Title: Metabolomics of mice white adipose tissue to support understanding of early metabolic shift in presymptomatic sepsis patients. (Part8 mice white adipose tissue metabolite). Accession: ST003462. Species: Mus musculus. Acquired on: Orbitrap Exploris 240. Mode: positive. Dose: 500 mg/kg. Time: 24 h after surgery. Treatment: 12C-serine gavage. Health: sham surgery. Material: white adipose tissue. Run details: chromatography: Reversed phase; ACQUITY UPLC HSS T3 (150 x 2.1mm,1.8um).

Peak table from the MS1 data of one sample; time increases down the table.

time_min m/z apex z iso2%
8.81 210.668 3.4e5 - -
8.81 684.387 3.1e5 2 -
8.81 638.448 3.1e5 - -
8.81 341.277 3.1e5 - -
8.82 868.656 5.7e5 1 -
8.82 431.319 4.9e5 - -
8.82 840.644 4.9e5 - -
8.82 846.611 4.4e5 - -
8.82 497.272 4.2e5 - -
8.82 271.238 2.9e5 - -
8.82 107.586 2.7e5 - -
8.82 193.122 2.3e5 - -
8.83 267.172 5.0e5 - -
8.83 91.054 5.0e5 - -
8.84 681.997 1.6e5 - -
8.85 387.214 5.3e5 - -
8.85 239.070 2.7e5 - -
8.85 277.180 9.2e4 - -
8.86 248.258 4.0e5 - -
8.86 310.201 2.6e5 - -
8.86 351.099 1.8e5 - -
8.86 344.186 1.6e5 - -
8.86 255.158 8.1e4 - -
8.88 265.216 5.7e5 - -
8.88 195.102 5.2e5 - -
8.88 177.091 2.1e5 - -
8.88 328.215 1.2e5 - -
8.88 211.169 1.1e5 - -
8.88 187.096 9.1e4 - -
8.88 125.096 8.1e4 - -
8.89 269.248 5.3e5 1 -
8.89 223.097 3.8e5 - -
8.89 332.293 3.0e5 - -
8.89 297.242 1.4e5 - -
8.89 521.327 1.0e5 - -
8.89 243.195 8.9e4 - -
8.89 285.298 8.7e4 - -
8.90 683.294 1.9e5 - -
8.90 190.077 8.0e4 - -
8.91 309.119 2.5e5 - -
8.91 445.275 1.7e5 - -
8.91 326.146 1.1e5 - -
8.91 327.264 1.0e5 - -
8.91 300.290 8.6e4 - -
8.92 374.327 3.1e5 - -
8.92 251.128 2.1e5 - -
8.92 548.504 1.0e5 - -
8.92 236.072 8.9e4 - -
8.92 325.200 7.2e4 - -
8.92 495.224 6.7e4 - -
8.93 203.128 4.2e5 - -
8.93 281.173 3.2e5 - -
8.93 143.070 3.0e5 - -
8.93 378.249 2.7e5 - -
8.93 111.044 2.2e5 - -
8.93 364.834 1.1e5 - -
8.93 359.243 9.1e4 - -
8.93 491.309 8.8e4 - -
8.93 183.174 8.7e4 - -
8.93 244.191 8.1e4 - -
8.93 609.380 7.7e4 - -
8.94 298.082 4.8e5 - -
8.94 299.062 3.3e5 - -
8.94 299.079 3.1e5 - -
8.94 381.298 2.9e5 - -
8.94 149.045 2.8e5 - -
8.94 181.071 2.1e5 - -
8.94 411.094 1.8e5 - -
8.94 163.061 1.7e5 - -
8.94 281.051 1.4e5 - -
8.94 224.063 1.4e5 - -
8.94 226.142 1.1e5 - -
8.94 115.075 1.1e5 - -
8.94 291.253 1.0e5 - -
8.94 151.112 9.0e4 - -
8.94 195.174 7.3e4 - -
8.95 173.078 1.5e5 - -
8.95 251.164 8.3e4 - -
8.95 267.268 8.0e4 - -
8.95 468.389 7.5e4 - -
8.95 446.802 7.0e4 - -
8.96 225.132 1.3e5 - -
8.96 256.227 1.1e5 - -
8.96 554.411 8.0e4 - -
8.96 482.405 7.0e4 - -
8.96 199.126 6.9e4 - -
8.97 137.096 8.6e4 - -
8.97 221.154 8.6e4 - -
8.97 699.266 7.5e4 - -
8.97 230.183 6.7e4 - -
8.98 233.211 5.4e5 - -
8.98 181.050 4.9e5 - -
8.98 317.115 3.9e5 - -
8.98 359.291 3.8e5 - -
8.98 207.174 1.8e5 - -
8.98 330.210 1.7e5 - -
8.98 89.085 7.9e4 - -
8.98 86.060 7.1e4 - -
8.98 67.054 6.5e4 - -
9.00 360.324 4.0e5 - -
9.00 129.055 3.6e5 - -
9.00 332.331 3.1e5 - -
9.00 250.178 1.4e5 - -
9.00 413.266 8.7e4 - -
9.00 438.379 8.1e4 - -
9.00 295.226 7.9e4 - -
9.00 255.194 7.2e4 - -
9.01 217.143 2.7e5 - -
9.01 258.279 1.1e5 - -
9.01 300.202 1.1e5 - -
9.01 382.301 9.9e4 - -
9.01 237.185 9.2e4 - -
9.02 399.235 6.0e5 1 -
9.02 277.237 3.4e5 - -
9.02 175.090 1.0e5 - -
9.02 217.068 9.5e4 - -
9.02 557.349 9.1e4 - -
9.02 600.698 8.6e4 - -
9.02 514.395 7.9e4 - -
9.03 359.243 2.8e5 - -
9.03 226.217 1.0e5 - -
9.03 179.107 8.5e4 - -
9.04 293.209 2.1e5 - -
9.04 209.190 1.2e5 - -
9.04 158.097 8.7e4 - -
9.04 193.143 8.6e4 - -
9.04 255.158 8.3e4 - -
9.05 268.227 1.0e5 - -
9.05 403.233 1.0e5 - -
9.05 135.117 8.3e4 - -
9.05 686.439 7.4e4 - -
9.06 396.240 1.6e5 - -
9.06 410.292 1.4e5 - -
9.06 393.284 1.0e5 - -
9.07 292.285 6.0e5 - -
9.07 316.285 3.8e5 - -
9.07 355.215 3.8e5 - -
9.07 316.321 2.3e5 - -
9.07 659.482 2.2e5 2 -
9.07 183.174 2.1e5 - -
9.07 399.179 1.9e5 - -
9.07 225.185 1.5e5 - -
9.07 135.080 1.3e5 - -
9.07 121.101 1.0e5 - -
9.07 188.128 9.2e4 - -
9.07 744.453 7.7e4 - -
9.07 136.990 7.4e4 - -
9.07 285.298 6.7e4 - -
9.08 357.244 5.4e5 1 -
9.08 406.297 3.2e5 - -
9.08 727.478 2.6e5 - -
9.08 131.070 1.9e5 - -
9.08 327.078 1.4e5 - -
9.08 422.348 1.4e5 - -
9.08 92.811 1.2e5 - -
9.08 288.922 1.1e5 - -
9.08 189.978 1.1e5 - -
9.08 313.330 1.1e5 - -
9.08 535.335 9.4e4 - -
9.08 243.195 8.4e4 - -
9.09 375.255 3.4e5 - -
9.09 415.248 2.7e5 - -
9.09 411.253 1.8e5 - -
9.09 538.145 1.7e5 - -
9.09 394.316 1.6e5 - -
9.09 503.822 1.3e5 - -
9.09 689.492 1.2e5 2 -
9.09 413.211 1.2e5 - -
9.09 125.096 1.2e5 - -
9.09 296.899 1.1e5 - -
9.09 405.301 1.1e5 - -
9.09 144.066 1.0e5 - -
9.09 609.380 1.0e5 - -
9.09 521.327 8.9e4 - -
9.09 281.912 8.4e4 - -
9.11 238.099 1.9e5 - -
9.11 109.065 1.0e5 - -
9.11 579.361 9.6e4 - -
9.12 297.082 4.8e5 - -
9.12 198.185 1.2e5 - -
9.12 137.096 9.3e4 - -
9.13 592.128 2.1e5 - -
9.13 299.062 1.9e5 - -
9.13 253.143 1.4e5 - -
9.13 134.959 1.1e5 - -
9.13 246.862 8.2e4 - -
9.13 267.268 7.7e4 - -
9.14 163.112 2.3e5 - -
9.14 345.309 2.2e5 - -
9.14 437.297 1.7e5 - -
9.14 499.314 8.2e4 - -
9.15 168.919 9.6e4 - -
9.15 293.209 9.2e4 - -
9.16 361.327 1.0e5 - -
9.16 372.893 9.0e4 - -
9.16 512.795 8.4e4 - -
9.16 290.926 8.1e4 - -
9.16 149.961 7.6e4 - -
9.16 294.920 7.3e4 - -
9.16 230.183 6.9e4 - -
9.17 115.039 1.3e5 - -
9.17 660.488 1.2e5 - -
9.17 264.253 1.1e5 - -
9.17 376.298 8.8e4 - -
9.18 445.223 1.9e5 - -
9.18 616.462 1.3e5 - -
9.18 309.242 1.1e5 - -
9.18 221.117 1.1e5 - -
9.18 97.065 8.8e4 - -
9.19 423.241 5.9e5 1 -
9.19 326.378 3.9e5 - -
9.19 467.205 2.7e5 - -
9.19 341.267 1.7e5 - -
9.19 458.181 1.6e5 - -
9.19 572.437 1.5e5 - -
9.19 311.116 1.4e5 - -
9.19 667.479 1.2e5 - -
9.19 195.174 1.2e5 - -
9.19 248.900 1.2e5 - -
9.19 543.340 9.7e4 - -
9.19 236.072 9.2e4 - -
9.19 70.065 8.4e4 - -
9.19 184.133 7.2e4 - -
9.20 427.267 5.5e5 1 -
9.20 308.280 5.4e5 1 -
9.20 387.274 2.4e5 - -
9.20 528.411 2.2e5 - -
9.20 213.185 1.7e5 - -
9.20 350.327 1.5e5 - -
9.20 237.185 8.9e4 - -
9.20 699.266 7.3e4 - -
9.21 335.279 5.7e5 1 -
9.21 352.306 5.6e5 1 -
9.21 396.332 3.8e5 1 -
9.21 255.232 3.3e5 - -
9.21 484.384 2.5e5 - -
9.21 313.236 1.0e5 - -
9.23 295.226 1.1e5 - -
9.23 99.044 9.2e4 - -
9.24 300.290 3.0e5 - -
9.24 637.468 2.8e5 - -
9.24 437.374 2.3e5 - -
9.24 115.039 1.7e5 - -
9.24 438.378 1.3e5 - -
9.24 349.236 9.7e4 - -
9.25 787.924 2.6e5 - -
9.25 267.195 1.3e5 - -
9.25 408.295 1.2e5 - -
9.25 190.077 1.1e5 - -
9.25 99.080 9.2e4 - -
9.25 249.206 8.1e4 - -
9.25 89.085 7.7e4 - -
9.26 95.086 4.2e5 - -
9.26 109.101 4.1e5 - -
9.26 415.210 2.9e5 - -
9.26 306.264 2.8e5 - -
9.26 787.982 2.0e5 - -
9.26 337.216 1.5e5 - -
9.26 321.148 1.5e5 - -
9.26 97.101 9.7e4 - -
9.26 834.273 9.4e4 - -
9.27 579.404 5.6e5 - -
9.27 318.244 5.2e5 - -
9.27 301.218 4.7e5 - -
9.27 574.449 4.5e5 - -
9.27 323.200 4.0e5 - -
9.27 201.185 3.5e5 - -
9.27 372.347 3.3e5 - -
9.27 375.146 2.2e5 - -
9.27 215.201 2.0e5 - -
9.27 788.091 1.9e5 - -
9.27 332.261 1.8e5 - -
9.27 315.234 1.7e5 - -
9.27 165.164 1.7e5 - -
9.27 667.981 1.3e5 - -
9.27 237.221 1.2e5 - -
9.27 179.107 1.1e5 - -
9.27 135.117 9.8e4 - -
9.27 89.071 9.5e4 - -
9.27 86.060 9.3e4 - -
9.27 491.309 9.2e4 - -
9.28 503.205 4.9e5 - -
9.28 385.292 4.2e5 - -
9.28 237.148 2.3e5 - -
9.28 443.267 1.7e5 - -
9.28 377.254 1.7e5 - -
9.28 181.086 1.4e5 - -
9.28 645.968 1.4e5 - -
9.28 85.101 1.3e5 - -
9.28 187.133 8.0e4 - -
9.29 233.190 3.7e5 - -
9.29 709.283 1.3e5 - -
9.29 239.237 1.2e5 - -
9.29 121.101 8.7e4 - -
9.30 213.185 1.0e5 - -
9.30 252.159 8.2e4 - -
9.31 645.466 1.7e5 - -
9.31 115.039 1.3e5 - -
9.31 239.201 8.6e4 - -
9.34 214.217 1.7e5 - -
9.34 193.143 7.8e4 - -
9.34 654.332 7.8e4 - -
9.35 637.970 1.6e5 - -
9.35 295.226 1.0e5 - -
9.35 699.265 1.0e5 - -
9.35 535.335 9.9e4 - -
9.35 237.185 8.1e4 - -
9.35 197.117 7.3e4 - -
9.35 215.126 7.3e4 - -
9.36 387.274 6.0e5 1 -
9.36 429.319 5.4e5 1 -
9.36 531.257 5.1e5 1 -
9.36 407.337 1.9e5 - -
9.36 365.303 6.6e4 - -
9.37 255.158 9.0e4 - -
9.37 253.143 7.3e4 - -
9.37 448.350 6.5e4 - -
9.38 355.285 1.7e5 - -
9.38 395.276 1.6e5 - -
9.38 244.191 9.3e4 - -
9.38 343.296 6.9e4 - -
9.38 149.961 6.5e4 - -
9.39 686.439 9.1e4 - -
9.39 225.184 7.8e4 - -
9.40 253.216 2.3e5 - -
9.40 623.453 1.9e5 2 -
9.40 615.957 1.7e5 - -
9.40 137.096 9.8e4 - -
9.40 121.101 9.0e4 - -
9.40 281.912 8.7e4 - -
9.40 72.044 8.2e4 - -
9.40 109.065 8.1e4 - -
9.41 267.268 2.0e5 - -
9.41 763.471 1.2e5 - -
9.41 443.241 1.1e5 - -
9.41 200.128 1.0e5 - -
9.41 111.080 8.8e4 - -
9.41 89.085 8.4e4 - -
9.41 512.795 8.3e4 - -
9.41 113.096 7.9e4 - -
9.41 285.298 7.4e4 - -
9.42 271.190 4.8e5 - -
9.42 390.358 2.7e5 - -
9.42 293.173 2.5e5 - -
9.42 402.339 1.7e5 - -
9.42 741.459 1.6e5 2 -
9.42 413.251 1.6e5 - -
9.42 329.280 1.4e5 - -
9.42 408.295 9.8e4 - -
9.42 327.078 8.2e4 - -
9.43 719.445 2.7e5 2 -
9.43 288.216 2.0e5 - -
9.43 473.345 1.9e5 - -
9.43 373.259 1.3e5 - -
9.43 739.606 1.3e5 - -
9.43 294.920 9.0e4 - -
9.43 482.405 8.8e4 - -
9.43 183.138 8.8e4 - -
9.43 323.916 7.8e4 - -
9.45 392.287 1.1e5 - -
9.45 416.354 1.0e5 - -
9.45 198.185 8.8e4 - -
9.45 467.875 7.6e4 - -
9.45 350.947 6.8e4 - -
9.46 697.432 4.4e5 2 -
9.46 344.227 3.1e5 - -
9.46 364.227 2.5e5 - -
9.46 383.304 2.4e5 - -
9.46 268.264 1.1e5 - -
9.46 139.075 7.1e4 - -
9.47 675.419 5.9e5 2 -
9.47 393.309 2.1e5 - -
9.47 349.181 1.3e5 - -
9.47 665.461 1.1e5 - -
9.47 513.321 9.9e4 - -
9.47 97.101 9.1e4 - -
9.47 193.970 9.0e4 - -
9.48 115.039 1.4e5 - -
9.48 214.217 1.3e5 - -
9.48 557.348 1.1e5 - -
9.48 243.195 8.6e4 - -
9.49 188.128 1.0e5 - -
9.49 174.962 1.0e5 - -
9.49 579.361 8.7e4 - -
9.49 193.159 6.5e4 - -
9.51 601.440 1.7e5 2 -
9.52 660.490 1.9e5 - -
9.52 704.515 1.2e5 - -
9.52 357.300 1.2e5 - -
9.53 616.462 2.7e5 - -
9.53 395.277 1.5e5 - -
9.53 237.221 1.2e5 - -
9.53 478.805 8.1e4 - -
9.53 512.795 6.4e4 - -
9.54 572.436 3.2e5 - -
9.54 269.209 2.8e5 - -
9.54 615.456 2.5e5 - -
9.54 280.225 2.1e5 - -
9.54 434.276 1.2e5 - -
9.54 97.065 1.1e5 - -
